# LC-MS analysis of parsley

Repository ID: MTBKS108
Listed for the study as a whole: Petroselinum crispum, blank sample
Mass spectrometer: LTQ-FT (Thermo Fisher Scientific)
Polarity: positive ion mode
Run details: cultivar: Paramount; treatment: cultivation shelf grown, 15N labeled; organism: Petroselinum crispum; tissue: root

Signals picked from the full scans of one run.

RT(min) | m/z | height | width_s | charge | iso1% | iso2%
5.04 | 964.8260 | 2.9e4 | 9 | - | - | -
5.04 | 517.7180 | 2.8e4 | 9 | - | - | -
5.04 | 962.2455 | 2.5e4 | 9 | - | - | -
9.29 | 192.0609 | 2.6e4 | 7 | - | - | -
9.35 | 614.2760 | 6.1e4 | 8 | - | - | -
9.35 | 691.0582 | 5.3e4 | 12 | - | - | -
9.35 | 502.5925 | 3.6e4 | 10 | - | - | -
9.38 | 552.8891 | 4.4e4 | 10 | - | - | -
9.38 | 691.1096 | 3.5e4 | 10 | - | - | -
9.41 | 192.0611 | 4.4e4 | 16 | - | - | -
9.46 | 691.0735 | 9.5e4 | 12 | - | - | -
9.46 | 552.8624 | 8.9e4 | 13 | - | - | -
9.46 | 789.7939 | 5.6e4 | 12 | - | - | -
9.46 | 921.4203 | 3.4e4 | 13 | - | - | -
9.46 | 309.9743 | 2.9e4 | 8 | - | - | -
9.51 | 395.9595 | 5.3e4 | 17 | - | - | -
9.51 | 567.9282 | 4.5e4 | 8 | - | - | -
9.54 | 552.8853 | 1.1e5 | 9 | - | - | -
9.54 | 789.8260 | 6.6e4 | 13 | - | - | -
9.54 | 218.9835 | 4.0e4 | 14 | - | - | -
9.54 | 400.9385 | 3.3e4 | 12 | - | - | -
9.54 | 327.9847 | 3.3e4 | 14 | - | - | -
9.54 | 509.9392 | 3.1e4 | 19 | - | - | -
9.56 | 241.9984 | 9.9e4 | 9 | - | - | -
9.56 | 448.5406 | 2.5e4 | 12 | - | - | -
9.59 | 667.4095 | 2.8e4 | 14 | - | - | -
9.59 | 496.9387 | 2.7e4 | 7 | - | - | -
9.59 | 625.9166 | 2.6e4 | 6 | - | - | -
9.59 | 496.4403 | 2.5e4 | 18 | - | - | -
9.59 | 310.9752 | 2.5e4 | 21 | - | - | -
9.61 | 567.4280 | 4.1e4 | 6 | - | - | -
9.61 | 491.2734 | 3.5e4 | 12 | - | - | -
9.61 | 1126.9068 | 2.7e4 | 7 | - | - | -
9.61 | 614.2657 | 2.5e4 | 16 | - | - | -
9.63 | 502.5948 | 5.3e4 | 11 | - | - | -
9.63 | 634.5839 | 3.2e4 | 16 | 3 | 90 | -
9.63 | 359.4814 | 3.2e4 | 9 | - | - | -
9.63 | 511.9369 | 3.1e4 | 15 | - | - | -
9.66 | 510.9403 | 3.1e4 | 16 | - | - | -
9.66 | 519.6042 | 2.6e4 | 19 | - | - | -
9.68 | 309.9744 | 8.0e4 | 16 | - | - | -
9.68 | 514.9192 | 3.2e4 | 9 | - | - | -
9.68 | 480.9443 | 3.0e4 | 11 | - | - | -
9.68 | 691.1237 | 2.9e4 | 8 | - | - | -
9.68 | 596.5907 | 2.8e4 | 8 | - | - | -
9.68 | 527.0741 | 2.7e4 | 18 | - | - | -
9.68 | 605.5878 | 2.7e4 | 16 | - | - | -
9.70 | 425.2791 | 7.9e4 | 26 | - | - | -
9.70 | 218.9830 | 6.2e4 | 40 | - | - | -
9.70 | 524.9032 | 4.7e4 | 22 | - | - | -
9.70 | 355.9794 | 3.8e4 | 21 | - | - | -
9.70 | 680.9096 | 2.8e4 | 16 | - | - | -
9.73 | 243.9970 | 8.6e4 | 14 | - | - | -
9.73 | 613.8873 | 5.7e4 | 17 | - | - | -
9.75 | 552.8526 | 9.9e4 | 15 | - | - | -
9.75 | 789.7813 | 7.9e4 | 11 | - | - | -
9.75 | 582.8937 | 5.8e4 | 20 | - | - | -
9.75 | 502.5871 | 5.6e4 | 14 | - | - | -
9.75 | 394.8947 | 5.5e4 | 11 | - | - | -
9.75 | 491.9410 | 4.1e4 | 43 | - | - | -
9.75 | 654.9120 | 3.4e4 | 11 | - | - | -
9.77 | 502.6221 | 8.1e4 | 12 | - | - | -
9.77 | 243.0004 | 7.9e4 | 27 | - | - | -
9.77 | 614.3255 | 7.5e4 | 10 | - | - | -
9.77 | 552.8923 | 7.3e4 | 15 | - | - | -
9.77 | 491.2761 | 7.1e4 | 30 | - | - | -
9.77 | 502.6301 | 5.4e4 | 10 | - | - | -
9.77 | 427.9494 | 4.7e4 | 23 | - | - | -
9.77 | 568.4280 | 4.7e4 | 18 | 2 | 78 | -
9.77 | 425.3021 | 4.3e4 | 10 | - | - | -
9.77 | 449.9420 | 3.0e4 | 22 | - | - | -
9.80 | 197.0407 | 5.6e4 | 35 | - | - | -
9.80 | 494.9408 | 3.8e4 | 13 | - | - | -
9.80 | 269.0106 | 2.5e4 | 18 | - | - | -
9.82 | 480.4919 | 7.4e4 | 40 | - | - | -
9.82 | 451.9497 | 6.8e4 | 44 | - | - | -
9.82 | 642.8780 | 6.3e4 | 15 | - | - | -
9.82 | 492.2744 | 5.8e4 | 30 | - | - | -
9.82 | 611.6052 | 4.9e4 | 30 | - | - | -
9.82 | 623.9203 | 4.6e4 | 37 | - | - | -
9.82 | 520.9668 | 4.3e4 | 12 | - | - | -
9.82 | 631.4344 | 4.1e4 | 33 | - | - | -
9.82 | 448.5395 | 3.9e4 | 36 | - | - | -
9.82 | 870.8409 | 3.7e4 | 12 | - | - | -
9.82 | 565.6079 | 3.4e4 | 14 | - | - | -
9.82 | 519.4613 | 3.0e4 | 11 | - | - | -
9.82 | 379.9964 | 2.8e4 | 29 | - | - | -
9.82 | 311.9718 | 2.7e4 | 26 | - | - | -
9.84 | 426.9528 | 8.4e4 | 23 | - | - | -
9.84 | 671.9641 | 7.1e4 | 46 | - | - | -
9.84 | 963.5337 | 5.5e4 | 43 | - | - | -
9.84 | 327.9847 | 5.4e4 | 18 | - | - | -
9.84 | 396.9604 | 4.6e4 | 40 | - | - | -
9.84 | 668.9101 | 3.8e4 | 20 | - | - | -
9.84 | 557.5983 | 3.4e4 | 22 | - | - | -
9.84 | 551.9324 | 3.1e4 | 16 | - | - | -
9.84 | 567.2620 | 3.0e4 | 18 | - | - | -
9.86 | 491.6078 | 4.4e4 | 8 | - | - | -
9.86 | 402.9361 | 4.4e4 | 24 | - | - | -
9.86 | 566.4297 | 3.8e4 | 18 | - | - | -
